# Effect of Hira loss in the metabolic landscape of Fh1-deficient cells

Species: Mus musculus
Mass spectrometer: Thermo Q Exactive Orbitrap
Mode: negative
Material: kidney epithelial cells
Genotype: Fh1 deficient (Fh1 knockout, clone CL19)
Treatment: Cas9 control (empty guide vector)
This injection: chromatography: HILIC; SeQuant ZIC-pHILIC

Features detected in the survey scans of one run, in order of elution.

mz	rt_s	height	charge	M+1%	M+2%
167.002	707	1.6e5	-	-	-
152.987	707	1.5e5	-	-	-
222.765	707	1.1e5	-	-	-
390.951	707	9.1e4	-	-	-
419.012	707	8.1e4	-	-	-
273.884	707	7.6e4	-	-	-
270.739	707	7.3e4	-	-	-
271.105	707	7.2e4	-	-	-
314.881	708	9.1e5	-	-	-
198.992	708	1.6e5	-	-	-
95.976	708	7.2e4	-	-	-
194.938	710	8.5e5	-	-	-
326.989	710	3.9e5	-	-	-
266.741	710	1.9e5	-	-	-
182.997	710	1.6e5	-	-	-
219.164	710	8.7e4	-	-	-
110.976	710	7.1e4	-	-	-
236.984	711	3.1e5	-	-	-
197.013	711	2.6e5	-	-	-
363.126	711	2.0e5	-	-	-
297.048	711	1.9e5	-	-	-
524.000	711	1.9e5	-	-	-
222.992	711	1.3e5	-	-	-
409.146	711	9.1e4	-	-	-
264.743	711	9.0e4	-	-	-
180.952	711	7.5e4	-	-	-
227.202	712	9.7e4	-	-	-
125.900	713	2.1e5	-	-	-
475.991	713	8.1e4	-	-	-
684.831	713	7.7e4	-	-	-
140.012	713	7.6e4	-	-	-
158.926	714	6.1e5	-	-	-
198.918	714	1.8e5	-	-	-
144.067	714	1.3e5	-	-	-
137.941	714	1.1e5	-	-	-
732.723	714	6.6e4	-	-	-
236.903	715	6.3e5	-	-	-
404.054	715	3.9e5	-	-	-
178.940	715	3.8e5	-	-	-
80.965	715	3.4e5	-	-	-
394.847	715	2.3e5	-	-	-
175.947	715	2.2e5	-	-	-
514.824	715	1.3e5	-	-	-
474.814	715	1.2e5	-	-	-
255.913	715	1.2e5	-	-	-
316.869	715	1.1e5	-	-	-
156.949	715	1.1e5	-	-	-
200.944	715	9.8e4	-	-	-
73.232	715	9.8e4	-	-	-
256.911	715	7.5e4	-	-	-
298.859	715	7.1e4	-	-	-
118.952	717	3.0e5	-	-	-
280.036	717	2.8e5	-	-	-
322.045	717	1.8e5	-	-	-
135.082	717	1.4e5	-	-	-
652.757	717	1.4e5	-	-	-
125.901	717	1.4e5	-	-	-
378.013	717	9.7e4	-	-	-
296.870	717	9.3e4	-	-	-
610.801	718	7.6e5	1	7	-
114.999	718	5.2e5	-	-	-
194.956	718	3.3e5	-	-	-
406.035	718	3.1e5	-	-	-
504.013	718	2.4e5	-	-	-
336.063	718	9.7e4	-	-	-
95.025	718	9.3e4	-	-	-
572.791	718	9.0e4	-	-	-
216.929	719	5.0e5	-	-	-
294.928	719	3.1e5	-	-	-
176.944	719	2.3e5	-	-	-
586.855	719	2.0e5	-	-	-
171.848	719	1.5e5	-	-	-
152.927	719	1.2e5	-	-	-
213.186	719	1.1e5	-	-	-
145.124	719	1.1e5	-	-	-
398.887	719	1.1e5	-	-	-
78.961	719	6.8e4	-	-	-
87.009	720	9.3e5	-	-	-
231.015	720	8.5e5	-	-	-
169.850	720	2.8e5	-	-	-
203.068	720	2.5e5	-	-	-
136.962	720	1.4e5	-	-	-
125.097	720	1.1e5	-	-	-
140.977	720	1.1e5	-	-	-
211.134	720	1.1e5	-	-	-
357.000	721	4.6e5	-	-	-
488.878	721	4.3e5	-	-	-
230.992	721	3.2e5	-	-	-
134.061	721	2.4e5	-	-	-
326.092	721	2.0e5	-	-	-
115.007	722	8.8e5	-	-	-
314.906	722	4.4e5	-	-	-
115.009	722	4.0e5	-	-	-
194.954	722	2.0e5	-	-	-
513.824	722	1.8e5	-	-	-
238.977	722	1.7e5	-	-	-
135.945	723	2.9e5	-	-	-
249.171	723	1.7e5	-	-	-
132.946	723	9.7e4	-	-	-
96.977	725	1.2e5	-	-	-
205.036	725	7.2e4	-	-	-
98.967	726	1.7e5	-	-	-
261.039	726	1.3e5	-	-	-
221.151	726	1.1e5	-	-	-
155.072	726	8.4e4	-	-	-
180.952	726	6.7e4	-	-	-
182.997	727	1.5e5	-	-	-
234.969	727	1.2e5	-	-	-
149.097	727	9.7e4	-	-	-
167.852	728	1.8e5	-	-	-
86.025	728	1.4e5	-	-	-
482.962	728	7.7e4	-	-	-
168.067	728	7.3e4	-	-	-
96.973	729	3.3e5	-	-	-
323.029	729	7.8e4	-	-	-
80.965	730	3.0e5	-	-	-
241.012	730	2.5e5	-	-	-
215.010	730	1.6e5	-	-	-
96.945	730	9.8e4	-	-	-
436.829	730	6.8e4	-	-	-
129.092	732	9.5e5	1	11	5
96.977	732	1.3e5	-	-	-
311.169	732	9.8e4	-	-	-
219.165	732	8.6e4	-	-	-
189.052	733	4.2e5	-	-	-
608.837	733	1.1e5	-	-	-
412.883	734	5.2e5	-	-	-
338.989	734	5.1e5	-	-	-
510.861	734	2.0e5	-	-	-
150.980	734	1.7e5	-	-	-
98.967	734	1.6e5	-	-	-
534.806	734	1.6e5	-	-	-
601.989	734	1.2e5	-	-	-
264.743	734	1.0e5	-	-	-
340.995	734	9.1e4	-	-	-
166.975	734	8.5e4	-	-	-
287.995	734	8.1e4	-	-	-
260.026	734	6.7e4	-	-	-
266.959	735	4.6e5	-	-	-
364.945	735	2.5e5	-	-	-
268.917	735	1.9e5	-	-	-
309.006	735	1.8e5	-	-	-
125.900	735	1.7e5	-	-	-
96.966	736	2.6e5	-	-	-
535.039	736	2.4e5	1	11	-
306.990	736	6.7e4	-	-	-
185.093	737	6.9e4	-	-	-
480.983	739	2.4e5	-	-	-
387.011	739	1.5e5	-	-	-
311.098	739	6.8e4	-	-	-
583.047	740	1.3e5	-	-	-
96.965	740	1.1e5	-	-	-
461.161	740	6.7e4	-	-	-
271.105	741	5.9e5	1	11	-
485.070	741	2.2e5	-	-	-
125.900	741	1.5e5	-	-	-
139.051	741	1.2e5	-	-	-
144.054	741	1.2e5	-	-	-
72.280	741	8.7e4	-	-	-
282.021	742	3.7e5	2	19	-
663.026	742	1.5e5	-	-	-
151.040	742	1.4e5	-	-	-
141.264	742	1.0e5	-	-	-
259.014	743	7.0e4	-	-	-
219.165	744	8.6e4	-	-	-
268.998	744	7.2e4	-	-	-
99.022	744	6.7e4	-	-	-
129.092	746	9.8e5	-	-	-
129.033	746	3.3e5	-	-	-
80.965	746	3.0e5	-	-	-
88.040	746	2.9e5	-	-	-
172.993	747	1.3e5	-	-	-
632.783	747	8.2e4	-	-	-
196.892	747	8.1e4	-	-	-
273.004	748	2.0e5	-	-	-
370.990	748	9.1e4	-	-	-
264.743	748	9.0e4	-	-	-
273.013	749	2.8e5	-	-	-
184.002	749	2.5e5	-	-	-
125.900	749	1.5e5	-	-	-
197.895	750	5.9e5	1	14	-
133.052	750	2.5e5	-	-	-
176.944	750	7.8e4	-	-	-
362.052	751	1.5e5	-	-	-
96.977	751	9.5e4	-	-	-
425.082	753	3.4e5	1	14	-
194.901	753	2.6e5	-	-	-
432.858	753	1.2e5	-	-	-
194.956	753	1.1e5	-	-	-
216.982	754	5.6e5	1	9	-
288.132	754	4.7e5	1	12	-
266.741	754	1.8e5	-	-	-
319.044	754	1.7e5	-	-	-
225.008	754	9.9e4	-	-	-
223.134	754	8.2e4	-	-	-
141.003	755	1.2e5	-	-	-
272.001	756	2.2e5	-	-	-
180.067	756	8.3e4	-	-	-
253.087	756	7.7e4	-	-	-
178.885	757	5.5e5	-	-	-
